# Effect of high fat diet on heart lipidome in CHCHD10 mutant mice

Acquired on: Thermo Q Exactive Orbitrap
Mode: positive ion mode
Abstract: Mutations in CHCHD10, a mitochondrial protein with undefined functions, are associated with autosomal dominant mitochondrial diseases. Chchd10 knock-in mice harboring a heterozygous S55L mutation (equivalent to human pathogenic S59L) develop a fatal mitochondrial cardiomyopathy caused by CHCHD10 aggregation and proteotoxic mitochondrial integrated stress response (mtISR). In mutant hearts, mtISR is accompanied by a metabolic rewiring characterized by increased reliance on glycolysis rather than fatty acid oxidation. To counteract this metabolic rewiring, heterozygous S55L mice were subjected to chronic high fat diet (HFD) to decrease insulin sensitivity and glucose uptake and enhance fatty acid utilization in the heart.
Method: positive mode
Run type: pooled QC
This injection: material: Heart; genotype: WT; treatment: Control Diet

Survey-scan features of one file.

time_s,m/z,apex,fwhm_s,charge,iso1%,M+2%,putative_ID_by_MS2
1465,836.7685,4.1e7,7,1,58,17,TG 49:1; C52H98O6 [M+NH4]+
1466,810.7530,1.0e7,10,1,42,14,
1467,1004.8603,1.8e7,10,1,72,-,
1467,940.8301,1.1e7,9,1,60,-,C60H106O6 [M+NH4]+
1470,986.9088,5.4e7,11,1,66,24,
1470,972.8929,3.9e7,13,1,72,-,
1471,902.8147,2.6e9,13,1,65,22,TG 54:3; C57H104O6 [M+NH4]+
1471,960.8926,7.4e7,15,1,62,20,
1471,907.7698,1.6e7,19,1,55,-,
1473,928.8295,2.8e8,17,1,65,-,TG 56:4; C59H106O6 [M+NH4]+
1473,603.5336,6.0e7,13,1,41,10,C39H71O4+
1473,946.8775,4.6e7,15,1,73,28,
1473,876.8891,2.0e7,13,1,60,-,
1474,909.8093,1.2e7,13,-,-,-,
1475,876.7996,3.3e9,13,1,60,20,TG 52:2; C55H102O6 [M+NH4]+
1475,850.7843,2.2e9,13,1,60,19,
1475,577.5180,9.0e7,11,1,36,11,C37H69O4+
1475,908.8049,1.3e7,13,-,-,-,C59H106NO5+
1476,934.8768,5.0e7,14,1,69,22,
1476,920.8616,3.9e7,14,1,66,24,
1476,551.5025,2.2e7,11,1,47,-,C35H67O4+
1478,824.7686,1.5e8,11,1,55,18,
1478,850.7163,1.0e7,11,1,58,-,
1480,881.7548,1.6e7,20,-,-,-,
1480,855.7387,1.0e7,18,1,51,22,
1481,714.6166,1.6e7,10,1,49,-,CE 22:6; C49H76O2 [M+NH4]+
1483,954.8457,1.1e8,14,1,69,-,TG 58:5; C61H108O6 [M+NH4]+
1483,980.8612,5.6e7,13,1,67,-,TG 60:6; C63H110O6 [M+NH4]+
1486,890.8152,7.2e7,10,1,66,24,TG 53:2; C56H104O6 [M+NH4]+
1486,916.8306,6.2e7,11,1,62,-,TG 55:3; C58H106O6 [M+NH4]+
1486,864.7999,4.5e7,9,1,62,20,TG 51:1; C54H102O6 [M+NH4]+
1486,1006.8774,1.8e7,15,1,70,-,C65H116NO6+
1486,942.8456,1.5e7,11,1,70,-,
1486,910.8205,1.3e7,15,-,-,-,
1490,369.3509,4.5e7,9,1,30,4,C27H45+
1490,860.8057,1.4e7,9,1,63,21,
1491,690.6171,4.2e7,8,1,51,14,CE 20:4; C47H76O2 [M+NH4]+
1491,1014.9387,1.3e7,11,1,81,30,
1491,1000.9244,9.9e6,13,1,69,-,
1493,930.8459,4.8e8,11,1,64,24,
1493,956.8613,1.0e8,13,1,68,-,TG 58:4; C61H110O6 [M+NH4]+
1494,904.8307,1.7e9,10,1,64,21,TG 54:2; C57H106O6 [M+NH4]+
1494,988.9238,4.4e7,11,1,71,27,
1494,974.9091,3.8e7,10,1,67,22,
1494,909.7846,1.9e7,16,1,54,18,
1495,936.8359,1.2e7,11,1,65,-,
1497,878.8156,1.5e9,11,1,61,20,TG 52:1; C55H104O6 [M+NH4]+
1497,962.9079,4.7e7,11,1,70,23,
1497,948.8927,3.7e7,11,1,67,24,
1497,605.5494,2.9e7,11,1,46,11,C39H73O4+
1498,852.7993,1.1e8,11,1,56,17,
1498,883.7709,1.6e7,17,-,-,-,C55H104O6 [M+Na]+
1498,579.5342,1.2e7,11,1,44,14,
1502,982.8765,2.7e7,19,1,69,-,
1502,1008.8920,1.3e7,15,1,74,-,
1502,884.7728,1.1e7,15,1,33,11,
1505,918.8463,3.7e7,10,1,64,-,C58H112NO6+
1505,944.8617,2.2e7,12,1,66,-,C60H114NO6+
1505,666.6172,1.3e7,8,1,52,14,CE 18:2; C45H76O2 [M+NH4]+
1507,892.8310,2.5e7,9,1,66,21,C56H110NO6+
1511,862.8207,3.0e7,9,1,61,20,
1511,888.8362,1.3e7,9,1,62,21,
1512,958.8773,1.5e8,9,1,67,24,TG 58:3; C61H112O6 [M+NH4]+
1512,984.8926,3.7e7,11,1,69,-,
1512,836.8050,2.2e7,8,1,62,17,
1513,932.8617,2.5e8,10,1,63,23,TG 56:2; C59H110O6 [M+NH4]+
1515,964.8702,1.2e7,9,1,76,-,
1516,906.8464,3.8e8,8,1,64,21,TG 54:1; C57H108O6 [M+NH4]+
1516,911.8011,1.3e7,9,1,59,20,C57H108NaO6+
1516,990.9395,9.7e6,9,1,76,26,
1518,881.8340,2.0e7,9,1,31,8,
1523,946.8775,1.8e7,11,1,63,-,C60H116NO6+
1523,972.8929,1.1e7,12,1,73,-,C62H118NO6+
1524,920.8623,1.1e7,10,1,65,26,C58H114NO6+
1526,369.3510,2.3e7,7,1,28,4,C27H45+
1529,986.9088,3.9e7,11,1,69,28,C63H120NO6+
1529,890.8520,1.2e7,10,1,68,21,C57H112NO5+
1529,916.8678,1.1e7,10,1,66,19,
1530,864.8365,1.5e7,10,1,61,20,
1531,960.8933,5.6e7,10,1,66,26,C61H118NO6+
1534,934.8777,3.6e7,10,1,68,23,
1542,1195.1228,2.3e7,9,1,91,41,
1547,918.8834,1.2e7,10,1,65,20,
1550,988.9247,1.8e7,10,1,69,27,C63H122NO6+
1552,962.9091,1.0e7,10,1,67,26,C61H120NO6+
1651,806.5675,6.0e7,4,1,53,22,C46H80NO8P [M+H]+
1651,782.5678,2.1e7,6,1,49,-,
1651,876.7989,1.2e7,6,1,57,-,
1652,758.5678,1.3e7,5,1,46,-,PC 34:2; C42H80NO8P [M+H]+
1652,834.5983,1.0e7,5,1,55,-,C48H85NO8P+
